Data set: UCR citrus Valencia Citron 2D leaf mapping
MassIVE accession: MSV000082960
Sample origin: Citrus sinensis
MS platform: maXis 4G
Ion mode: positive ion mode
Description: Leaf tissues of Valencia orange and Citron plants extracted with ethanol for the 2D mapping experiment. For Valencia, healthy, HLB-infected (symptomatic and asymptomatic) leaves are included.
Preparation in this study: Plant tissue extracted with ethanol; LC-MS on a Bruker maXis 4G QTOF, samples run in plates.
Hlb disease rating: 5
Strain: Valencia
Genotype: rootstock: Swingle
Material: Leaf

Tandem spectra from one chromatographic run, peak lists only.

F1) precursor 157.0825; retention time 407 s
157.080|100
106.996|13
133.974|12
152.956|5
128.052|5
142.982|5
153.942|4
117.951|4

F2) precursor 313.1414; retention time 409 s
313.146|100
257.077|26
149.063|17
271.102|16
199.070|15
229.046|14
251.068|13
285.072|10
265.134|9
250.085|9
272.896|9
180.971|8
187.039|8
308.901|8
185.056|8
210.057|8
229.082|8
83.011|7
163.144|7
212.932|7
187.022|7
213.053|7

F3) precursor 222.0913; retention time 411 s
222.089|100
203.174|13
188.968|7
150.981|6
176.978|6
165.095|5
199.994|5
216.964|5
149.133|4
135.120|4
189.049|4
204.087|4
212.141|4
175.151|4
158.040|4
186.097|4
198.046|3
121.103|3
90.975|3
152.949|3
123.106|3
105.032|3

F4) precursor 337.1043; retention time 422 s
335.130|100
322.289|25
188.974|21
286.129|21
300.870|21
312.934|21
308.913|20
147.112|18
297.097|18
300.901|17
314.916|16
314.947|15
215.111|14
280.149|14
334.946|13
306.839|12
335.070|11
158.963|11
317.923|11
310.920|9

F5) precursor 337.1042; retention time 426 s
337.100|100
335.133|18
308.906|17
315.118|17
299.897|16
284.083|15
234.106|14
291.006|12
327.136|12
103.073|12
294.918|12
244.832|11
263.170|10
229.084|9
239.045|9
309.899|8
160.074|8
150.066|8
161.003|7
278.902|7
216.915|7
303.031|7

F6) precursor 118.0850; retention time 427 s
118.085|100
118.121|18
118.037|14
117.088|10
116.975|7

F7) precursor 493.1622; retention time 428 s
493.165|100
265.082|20
251.066|12
266.086|8
229.085|5
350.879|4
122.105|4
441.042|4
406.177|4
334.880|3
414.886|3
371.354|3
220.993|3
129.067|3
215.044|3
428.856|3
452.436|3
461.986|3
468.450|3
373.337|2
220.930|2
437.823|2

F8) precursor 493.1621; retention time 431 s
493.164|100
265.083|26
328.096|10
360.366|10
266.084|10
388.984|9
463.818|9
131.043|8
270.869|8
466.864|8
450.164|8
167.022|8
398.848|8
368.878|8
175.040|7
361.176|7
425.137|7
221.029|7
349.854|7
381.985|7
412.487|7
370.933|6

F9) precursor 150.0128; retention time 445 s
150.013|100
132.003|19
108.987|16
128.017|13
122.017|11
105.033|8
147.016|6
104.006|5

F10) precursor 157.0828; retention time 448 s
157.082|100
125.004|12
114.980|9
106.993|7

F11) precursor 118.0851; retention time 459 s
118.083|100
108.037|14
99.008|11
77.934|9

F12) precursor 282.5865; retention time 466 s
271.077|100
280.084|30
262.077|27
272.079|14
263.076|11
210.066|7
225.088|7
189.051|7
177.046|6
271.316|5
281.075|5
179.012|4
190.179|4
255.946|4

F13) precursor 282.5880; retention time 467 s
271.080|100
280.085|27
262.074|19
210.065|6
189.053|5
225.088|5

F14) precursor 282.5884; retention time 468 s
271.079|100
280.084|34
262.074|26
168.044|7
155.086|7
272.082|7
225.093|7
210.065|5

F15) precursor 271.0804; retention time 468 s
271.079|100
262.074|24
189.054|10
225.089|10
252.047|7
152.064|7
159.035|7
242.059|7
263.068|7
165.071|6
167.139|6
229.059|6
168.044|6
232.923|6
186.049|5
212.065|5
131.048|5
200.945|5
229.078|5
267.032|5
147.043|5
172.955|5

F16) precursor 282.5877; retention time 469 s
271.080|100
262.076|33
280.087|30
210.063|7
281.082|7
272.083|6
159.035|5

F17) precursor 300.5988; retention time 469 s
271.080|100
289.089|79
280.085|42
262.078|24
210.064|18
248.937|15
159.045|11
192.890|11
201.045|9
153.069|9
262.030|9
232.037|8
280.250|8
269.918|8
298.088|8
193.067|7
269.018|7
272.081|7
167.018|7
228.907|7
251.130|7
271.305|7

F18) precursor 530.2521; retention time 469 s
189.055|100
485.192|63
486.201|25
283.133|20
203.071|16
255.098|13
229.080|7
159.048|7
465.318|7
485.120|6
256.112|6
215.063|6
487.197|6
131.048|5
527.717|5
154.185|5
217.083|5
105.034|5
363.088|5
383.145|4
485.086|4
429.827|4

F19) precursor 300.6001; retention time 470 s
289.091|100
280.089|100
271.082|94
262.073|69
248.938|17
287.081|17
210.068|13
182.073|12
263.074|11
145.020|10
271.907|10
284.917|10
244.068|9
150.032|9
172.948|9
195.077|9
235.067|9
155.087|8
189.111|8
197.887|8
209.055|8
277.089|8

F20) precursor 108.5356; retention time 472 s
96.007|100
87.001|32
97.013|25
99.934|25

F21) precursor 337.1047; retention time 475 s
337.104|100
98.980|20
307.284|20
297.155|16
315.074|16
93.074|14
181.086|14
197.007|14
242.146|14
335.179|14
203.181|14
297.897|12
310.886|12
178.970|12
279.897|11
312.920|11
117.054|10
236.033|10
276.099|10
286.894|10
204.872|9
243.901|9

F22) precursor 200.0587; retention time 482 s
195.052|100
177.043|65
200.058|28
159.037|17
141.020|15
141.001|12
161.026|8
140.956|7
148.013|7
148.986|7
167.039|7
137.955|6
119.081|6
133.098|6
175.203|5
124.999|5
123.078|5
131.085|5
176.013|5

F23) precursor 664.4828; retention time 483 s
345.239|100
243.172|21
346.242|15
163.147|9
125.056|9
203.179|7
81.030|6
379.214|6
221.188|4

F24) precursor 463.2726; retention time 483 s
379.213|100
195.053|79
177.042|67
235.083|52
159.031|50
279.116|36
361.204|25
163.149|20
95.085|17
204.181|16
141.018|15
380.208|15
217.068|12
183.046|11
217.038|11
203.186|10
381.242|10
397.220|10
402.220|10
140.069|9
158.950|9
368.871|8

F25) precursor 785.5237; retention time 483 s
379.218|100
221.190|32
235.087|29
481.285|29
380.210|28
463.276|28
159.030|21
204.185|20
279.108|20
163.144|19
361.207|19
147.119|17
177.042|16
465.160|16
141.027|15
683.433|15
151.151|14
203.175|13
397.230|13
513.281|13
122.107|12
135.114|12

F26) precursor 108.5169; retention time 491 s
82.034|100
96.009|100
87.003|75

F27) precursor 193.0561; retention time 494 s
161.035|100
193.054|100
179.043|96
170.938|92
153.189|76
152.084|65
184.047|63
135.046|53
99.985|47
191.056|47
116.039|39
152.956|39
171.008|39
189.043|31
187.949|22

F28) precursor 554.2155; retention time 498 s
554.217|100
310.109|12
338.104|10
536.193|7
339.099|6
505.794|6
336.151|4
379.887|4
390.851|4
416.336|4
245.060|4
379.107|4
443.277|4
366.841|3
417.034|3
489.591|3
537.206|3
337.086|3
461.336|3
494.196|3
506.150|3
267.055|3

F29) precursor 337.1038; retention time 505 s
337.106|100
317.908|18
292.952|16
267.907|13
312.894|13
331.221|13
232.083|13
283.878|13
310.893|12
311.216|12
96.070|12
322.866|12
175.035|12
261.908|11
290.075|11
326.900|11
265.887|10
327.090|10
270.222|9
212.919|7
232.885|7

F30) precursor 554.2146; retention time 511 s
554.217|100
338.101|27
310.108|20
339.107|4
242.040|3
267.057|3
254.039|3
293.900|2
311.109|2
268.056|2
296.091|2
393.992|2
320.092|2
494.184|2
237.914|2
445.144|2
240.108|1
280.062|1
284.054|1
437.175|1
311.083|1
239.143|1

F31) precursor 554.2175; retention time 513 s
554.218|100
338.104|30
310.106|21
339.108|5
311.111|4
308.059|3
280.068|2
201.056|2
252.064|1
468.144|1
340.112|1

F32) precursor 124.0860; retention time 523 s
124.086|100
84.957|11

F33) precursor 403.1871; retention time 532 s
403.189|100
250.943|5
379.333|5
259.204|4
335.380|4
372.793|4
370.056|4
348.857|3
181.012|3
338.155|3
224.037|3
350.866|3
383.051|3
398.890|3
211.010|3
223.921|3
228.824|3
229.083|3
345.962|3
401.262|3
347.028|2
334.116|2

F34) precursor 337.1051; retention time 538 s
337.108|100
335.194|27
312.938|14
213.933|14
130.039|12
261.871|12
128.986|11
335.228|11
129.035|10
155.010|10
266.077|10
333.079|10
212.030|10
252.077|10
308.908|10
318.177|9
319.096|9
331.226|9
259.096|8
294.003|8
318.901|8
291.337|7

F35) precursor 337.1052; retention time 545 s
337.103|100
291.914|14
312.921|11
259.095|10
290.895|10
335.174|10
150.103|9
207.008|8
275.083|7
294.889|7
202.056|7
228.884|7
297.090|7
330.934|7
155.080|6
276.913|6
308.907|6
312.958|6
310.957|6
313.980|6
219.015|6
334.164|5

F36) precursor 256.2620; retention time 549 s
256.264|100
252.948|10
232.917|8
215.050|7
239.930|7
227.076|6
202.011|6
236.955|6
117.070|5
203.037|5
251.940|5
253.948|5
229.083|5
97.101|4
231.942|4
236.919|4
229.049|4
250.941|4
212.908|4
186.932|4
205.048|4
185.069|3

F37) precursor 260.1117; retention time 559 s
254.947|100
203.054|84
229.053|78
217.046|64
200.914|62
205.044|60
90.977|59
190.058|59
184.061|55
212.070|52
232.065|48
83.022|47
204.033|47
217.070|43
224.939|43
227.077|41
220.932|40
203.025|38
197.043|36
204.069|36
230.926|36
152.956|34

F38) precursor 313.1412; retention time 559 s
313.145|100
257.083|19
243.062|14
149.059|13
229.048|12
172.053|11
269.177|10
289.688|10
236.021|10
198.061|10
229.016|9
297.108|9
260.941|9
255.201|8
291.913|8
135.040|7
229.085|7
266.908|7
263.891|7
265.248|7
203.015|6
231.053|6

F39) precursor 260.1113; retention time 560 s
217.048|100
229.049|33
212.071|32
155.088|24
221.029|23
257.969|23
185.072|22
230.049|22
241.043|22
156.958|20
189.059|20
202.115|20
240.104|20
253.902|20
74.934|19
227.067|19
213.956|18
174.960|17
186.097|17
253.946|17
216.035|15
171.080|14

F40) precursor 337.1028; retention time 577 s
337.103|100
308.912|24
314.980|19
311.375|16
254.114|13
297.371|12
261.877|12
269.862|12
304.064|12
324.895|12
333.835|12
312.911|11
333.856|11
243.087|11
252.102|11
290.890|11
332.677|10
312.893|10
231.168|9
173.018|9
294.907|8
213.985|8

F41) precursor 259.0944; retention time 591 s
259.093|100
252.948|25
234.935|22
205.047|21
206.058|20
189.053|17
242.265|15
254.941|14
212.925|12
230.922|11
235.934|11
249.924|10
184.076|9
194.911|9
203.042|9
198.068|9
216.924|9
211.103|8
243.073|8
230.041|7
244.068|7
128.064|6

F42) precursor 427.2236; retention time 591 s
427.227|100
380.839|14
254.141|10
359.851|10
278.023|9
279.109|9
390.885|9
357.041|9
376.039|9
283.336|9
379.222|9
401.849|9
271.910|8
378.870|8
408.011|8
341.120|8
348.367|8
420.991|8
421.996|8
95.084|8
352.067|8
327.887|7

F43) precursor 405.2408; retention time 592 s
255.099|100
405.239|93
189.053|62
283.133|32
203.070|27
131.048|25
269.114|23
256.104|19
257.114|19
281.114|19
163.149|16
229.083|15
215.070|14
107.081|13
81.065|12
190.055|12
135.119|11
243.104|10
349.187|9
95.082|9
229.202|9
288.111|8

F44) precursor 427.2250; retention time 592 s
427.224|100
378.687|17
392.879|17
357.340|16
375.869|14
406.356|14
325.848|13
371.670|13
374.164|12
398.820|12
386.837|12
290.896|12
378.844|12
292.910|11
203.065|11
291.913|11
302.820|11
331.842|11
339.322|11
397.861|10
170.862|9
213.055|9

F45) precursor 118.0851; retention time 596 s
118.086|100
98.985|5

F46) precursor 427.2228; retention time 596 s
427.224|100
398.049|7
396.757|7
262.940|5
266.953|5
374.820|5
396.135|4
345.881|4
239.165|4
419.337|4
243.756|4
362.153|4
191.017|4
265.083|4
378.059|4
382.868|4
332.884|3
344.818|3
220.918|3
424.379|3
163.147|3
420.800|3

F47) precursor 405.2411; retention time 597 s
255.100|100
189.053|82
269.117|56
405.239|51
163.147|46
243.099|25
256.103|23
281.116|22
203.071|19
270.118|19
131.048|17
295.134|16
283.132|14
282.119|8
107.083|8
229.086|7
190.055|7
257.112|7
81.071|7
323.163|7
121.099|7
160.047|7

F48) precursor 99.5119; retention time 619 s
97.009|100
99.511|44
98.008|17

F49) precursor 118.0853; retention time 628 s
118.086|100
117.960|22
116.969|21
117.074|7
117.935|4
117.095|4

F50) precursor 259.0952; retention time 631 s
259.098|100
205.053|32
252.948|23
229.048|22
243.062|20
235.020|20
163.052|18
244.073|15
173.064|14
97.092|12
257.244|11
198.910|11
217.052|11
221.885|11
254.943|10
212.916|10
234.933|10
235.885|10
240.138|10
193.909|9
163.030|8
192.935|8

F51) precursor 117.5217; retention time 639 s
117.959|100
116.970|65
116.952|61

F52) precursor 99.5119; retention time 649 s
99.511|100
97.007|58
97.524|17
79.020|13

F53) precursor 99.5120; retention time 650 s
97.010|100
98.008|48
88.023|24
88.003|23

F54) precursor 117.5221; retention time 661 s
76.932|100
115.961|65
105.023|44
75.934|38
94.943|35
93.946|29

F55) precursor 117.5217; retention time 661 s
112.952|100
94.942|55

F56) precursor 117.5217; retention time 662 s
114.012|100
112.953|90
94.941|67

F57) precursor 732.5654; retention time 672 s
570.506|100
571.511|49
552.497|35
553.502|30
280.262|24
298.269|16
262.252|10
732.573|9
534.494|8
729.505|8
316.286|6
572.513|6
554.502|4
128.921|4
729.019|4

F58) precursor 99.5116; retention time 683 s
97.009|100
98.008|47
88.007|42
78.997|26
74.938|22

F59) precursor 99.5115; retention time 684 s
88.004|100
92.948|66
97.005|61

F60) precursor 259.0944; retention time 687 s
238.878|100
233.900|85
210.885|83
189.056|71
214.925|65
252.938|63
253.957|58
205.054|52
222.120|52
255.919|52
211.874|50
191.864|48
188.067|44
228.890|44
116.974|42
80.947|33
229.045|33
234.938|33
192.054|31
256.883|27

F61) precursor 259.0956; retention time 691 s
234.899|100
189.055|69
198.201|67
166.105|62
229.899|56
252.912|56
233.935|52
243.042|52
202.029|48
229.052|48
202.086|46
205.025|46
233.900|46
235.901|46
205.052|44
251.859|44
174.089|40
252.937|40
227.061|37
253.907|37
244.071|33
228.041|31

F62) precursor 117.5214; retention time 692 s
76.931|100
115.966|78
104.940|67

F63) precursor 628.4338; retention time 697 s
233.189|100
396.252|86
166.048|45
628.434|45
121.027|39
397.255|23
328.196|21
150.053|14
400.734|12
190.914|12
234.192|11
102.987|10
165.044|9
95.085|9
415.868|9
476.689|9
370.962|8
147.115|8
163.151|8
354.244|8
558.608|8
589.625|8
